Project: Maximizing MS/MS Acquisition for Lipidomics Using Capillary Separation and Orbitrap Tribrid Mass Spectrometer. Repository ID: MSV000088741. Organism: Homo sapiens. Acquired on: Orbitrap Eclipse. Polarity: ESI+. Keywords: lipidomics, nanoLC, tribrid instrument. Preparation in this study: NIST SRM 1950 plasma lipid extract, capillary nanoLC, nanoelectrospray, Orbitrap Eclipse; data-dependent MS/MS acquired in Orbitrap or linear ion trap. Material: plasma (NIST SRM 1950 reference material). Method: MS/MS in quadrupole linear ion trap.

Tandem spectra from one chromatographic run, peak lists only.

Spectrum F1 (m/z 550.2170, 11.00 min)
TALL:
221.0060 222.0860 223.0411 226.0771 239.0800 239.9180 241.0520 372.0490
MEDIUM:
149.0110 224.1640 224.8951 227.0011 227.9511 241.9990 296.1131 297.0300 299.9900 301.0320 356.0810 371.0191 371.3800 535.1841

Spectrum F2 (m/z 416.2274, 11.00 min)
TALL:
119.1050 120.1151
SHORT:
72.9770 81.1100 111.0811 123.1070 133.0521 135.0530 202.0430 216.1690 284.1221 345.8460

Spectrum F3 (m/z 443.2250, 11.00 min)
TALL:
221.1111 239.0161
MEDIUM:
132.9541 149.0320 299.0900
SHORT:
73.0760 74.0140 90.8921 119.1230 123.1320 136.9470 166.9980 197.0810 237.1010 238.1830 255.2220 284.7930 285.1170 354.8530 355.1780 397.1581 425.1100

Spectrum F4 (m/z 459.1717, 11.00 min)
TALL:
123.0620 167.0530 216.1451 225.0491 226.0331 239.0430 240.0990 246.0961 298.8971
MEDIUM:
84.0340 102.0520 119.0311 148.9870 149.9630 158.9730 220.9140 222.0310 296.2350 299.9220 300.2501 359.9810 369.9070

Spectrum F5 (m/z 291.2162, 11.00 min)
TALL:
121.0740 197.0150
MEDIUM:
56.9680 105.0170 109.0881 123.0030 161.0790 273.0991
SHORT:
58.9370 80.9810 83.1040 95.0861 107.0660 137.1200 147.1731 158.9720 174.9920 202.0710 212.9860 227.1210 231.1670 235.0560

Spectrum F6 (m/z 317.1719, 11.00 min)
TALL:
84.9990 217.1801 271.2410
MEDIUM:
56.9121 68.9881 81.0180 86.0240 109.0960 129.0320 133.0161 135.1801 142.8401 145.0000 158.9940 159.8901 176.1161 177.1661 207.1280 216.0720 257.0880 258.1300 299.2681

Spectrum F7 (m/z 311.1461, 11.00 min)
TALL:
221.1131 239.0080
MEDIUM:
72.9621 91.0281 225.0260
SHORT:
57.0000 69.0100 70.9760 83.1090 85.0461 95.0950 143.0750 145.0660 146.9180 149.0070 165.0621 209.0271 226.7620 227.1820 237.1080 251.0060 293.1581

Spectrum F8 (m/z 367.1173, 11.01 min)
TALL:
203.0260
MEDIUM:
244.0291
SHORT:
58.9770 85.0160 111.0390 121.0391 123.1220 143.0120 145.0041 151.0691 194.9941 202.0530 226.0051 243.1470 249.2501 279.1770 293.1411 307.2161 326.0311 331.2381 349.0460 349.3550

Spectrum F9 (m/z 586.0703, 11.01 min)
TALL:
130.0211
MEDIUM:
102.1140 111.8531 216.1250
SHORT:
84.1001 123.0881 184.2140 184.9781 197.0351 202.1140 203.7571 211.2660 217.0521 284.0330 298.1440 372.0670 386.0680 452.1360 464.1260 485.7920 511.3751 568.1100

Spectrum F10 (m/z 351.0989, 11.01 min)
TALL:
101.0280 102.1420 123.0470 193.0981 202.1630
MEDIUM:
58.9900 80.9880 84.0780 121.1130 143.1290 184.0851 227.8820 228.2280 245.1600 284.0290 284.8100 302.2780 324.2420 333.2161 334.6540
SHORT:
178.9771 285.3100

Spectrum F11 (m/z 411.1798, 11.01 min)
TALL:
133.1530 327.0960
MEDIUM:
80.9240 111.1000 123.1160 180.9141 225.7891 231.1240 243.0600 272.9430 369.1820
SHORT:
95.0821 119.1211 121.0450 159.0151 165.1760 184.0471 237.0010 247.0681 319.0370 383.0310 393.1470

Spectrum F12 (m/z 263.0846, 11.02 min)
TALL:
221.0771
MEDIUM:
163.0910 163.9140 164.9240
SHORT:
56.9311 81.0390 95.0540 107.1201 109.0890 113.0860 119.0751 121.0990 123.1100 158.9441 162.0491 189.1150 191.0190 203.1360 205.1580 207.0940 217.2590 245.1411
